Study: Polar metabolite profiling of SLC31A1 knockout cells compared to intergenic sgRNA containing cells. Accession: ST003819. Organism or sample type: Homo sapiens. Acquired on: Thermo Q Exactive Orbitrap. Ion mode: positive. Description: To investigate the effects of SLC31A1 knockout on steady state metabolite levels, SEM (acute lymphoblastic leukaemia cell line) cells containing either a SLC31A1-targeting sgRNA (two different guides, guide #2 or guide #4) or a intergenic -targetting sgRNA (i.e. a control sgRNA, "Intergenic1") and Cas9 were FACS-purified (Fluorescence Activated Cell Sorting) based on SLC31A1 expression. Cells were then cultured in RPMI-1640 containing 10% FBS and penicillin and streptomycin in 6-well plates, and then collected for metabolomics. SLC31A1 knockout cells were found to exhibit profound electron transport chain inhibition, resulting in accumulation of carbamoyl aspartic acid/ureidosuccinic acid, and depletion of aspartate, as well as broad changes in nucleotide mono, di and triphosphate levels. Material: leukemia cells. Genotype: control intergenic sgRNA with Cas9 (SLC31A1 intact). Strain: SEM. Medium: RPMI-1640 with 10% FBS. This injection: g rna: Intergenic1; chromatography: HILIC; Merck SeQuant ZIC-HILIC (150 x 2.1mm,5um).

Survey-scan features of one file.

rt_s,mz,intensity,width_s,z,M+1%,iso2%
15,171.113,3.7e6,10,-,-,-
18,118.086,2.4e6,27,-,-,-
24,171.113,3.9e6,16,-,-,-
74,118.086,2.5e6,48,-,-,-
76,171.113,3.9e6,45,-,-,-
85,171.113,4.0e6,5,-,-,-
91,790.559,4.2e6,22,1,53,-
91,904.589,3.6e6,12,1,55,-
91,84.508,2.4e6,5,-,-,-
94,832.583,9.5e6,14,1,57,-
94,835.603,5.8e6,17,-,-,-
94,674.285,2.4e6,7,1,30,-
95,810.598,2.2e7,20,1,49,-
95,808.583,1.9e7,17,1,51,-
95,391.284,1.6e7,10,1,25,-
95,149.023,8.7e6,10,1,9,-
95,813.617,4.1e6,21,-,-,-
96,806.568,9.4e6,15,1,51,-
96,105.033,3.9e6,5,-,-,-
97,758.567,1.8e7,18,1,47,-
97,834.598,1.0e7,17,-,-,-
97,780.550,2.9e6,16,1,51,-
98,786.598,5.1e7,22,1,48,-
98,732.552,2.7e7,21,1,45,-
98,399.250,1.3e7,14,1,18,3
98,784.582,1.0e7,20,1,46,-
98,782.567,9.7e6,17,1,53,-
98,812.612,8.4e6,20,-,-,-
98,706.536,6.9e6,21,1,44,10
98,836.609,5.7e6,20,1,47,-
98,768.550,5.3e6,24,1,53,-
98,794.602,4.3e6,21,1,49,-
98,718.572,3.7e6,21,-,-,-
98,730.536,2.8e6,17,1,49,-
98,768.587,2.7e6,20,-,-,-
98,87.399,2.4e6,21,-,-,-
99,760.582,8.3e7,22,1,47,15
99,788.613,4.6e7,25,1,47,14
99,105.033,1.8e7,5,-,-,-
99,734.567,9.5e6,22,1,43,15
99,184.073,6.9e6,22,1,5,-
99,746.604,6.0e6,25,1,48,-
99,796.618,4.9e6,22,1,48,-
99,84.508,4.0e6,20,-,-,-
99,814.629,3.9e6,26,-,-,-
99,772.582,3.7e6,22,1,48,-
99,752.556,3.4e6,25,1,47,23
99,744.552,3.2e6,22,1,49,-
99,774.633,2.4e6,26,-,-,-
100,746.567,9.0e6,23,-,-,-
100,774.597,4.5e6,24,1,56,-
100,77.038,3.5e6,6,-,-,-
100,149.052,2.8e6,15,-,-,-
100,85.076,2.5e6,7,-,-,-
102,163.075,1.3e8,19,1,10,1
102,343.153,3.5e7,16,1,24,3
102,393.285,2.5e7,16,1,23,-
103,376.259,1.7e7,15,1,22,4
103,703.572,1.7e7,24,1,45,13
103,360.180,1.3e7,18,1,27,-
103,352.159,2.5e6,14,1,16,-
104,442.036,1.5e7,11,1,19,10
104,149.066,5.0e6,18,1,13,71
104,149.055,4.9e6,15,-,-,-
104,747.571,3.7e6,25,1,35,-
104,149.011,2.8e6,11,-,-,-
105,315.122,1.9e8,16,1,20,-
105,332.149,1.1e8,16,1,20,2
105,105.033,2.7e7,9,1,7,-
105,474.009,8.4e6,13,1,18,14
105,77.038,4.8e6,6,1,8,-
106,149.060,7.5e8,17,1,11,-
106,118.065,5.2e7,19,1,9,-
107,530.287,2.9e6,16,-,-,-
108,205.159,5.4e6,19,1,17,-
108,260.164,5.0e6,15,1,18,-
110,311.185,4.4e6,10,1,19,-
110,265.179,3.0e6,18,1,17,-
111,337.104,3.0e6,23,1,20,-
111,149.107,2.7e6,19,-,-,-
112,239.127,1.0e7,9,1,11,-
116,211.096,1.2e7,8,1,9,-
116,264.078,7.6e6,10,1,14,32
118,124.087,2.7e7,5,-,-,-
119,160.043,2.1e7,8,1,7,4
119,335.105,1.9e7,8,1,17,-
119,176.071,1.1e7,8,1,11,-
125,226.180,8.4e6,8,1,15,-
125,244.190,3.6e6,8,1,13,-
129,459.067,1.5e7,9,1,24,7
134,222.031,5.3e6,6,1,12,29
134,124.087,3.6e6,6,-,-,-
134,85.076,3.0e6,5,-,-,-
135,192.159,1.9e7,7,1,10,-
135,239.149,1.0e7,6,1,10,4
135,445.051,2.5e6,6,1,25,-
136,153.102,7.3e6,7,1,7,-
136,137.071,4.4e6,10,1,8,-
137,171.113,5.8e6,30,-,-,-
141,167.081,2.5e7,3,-,-,-
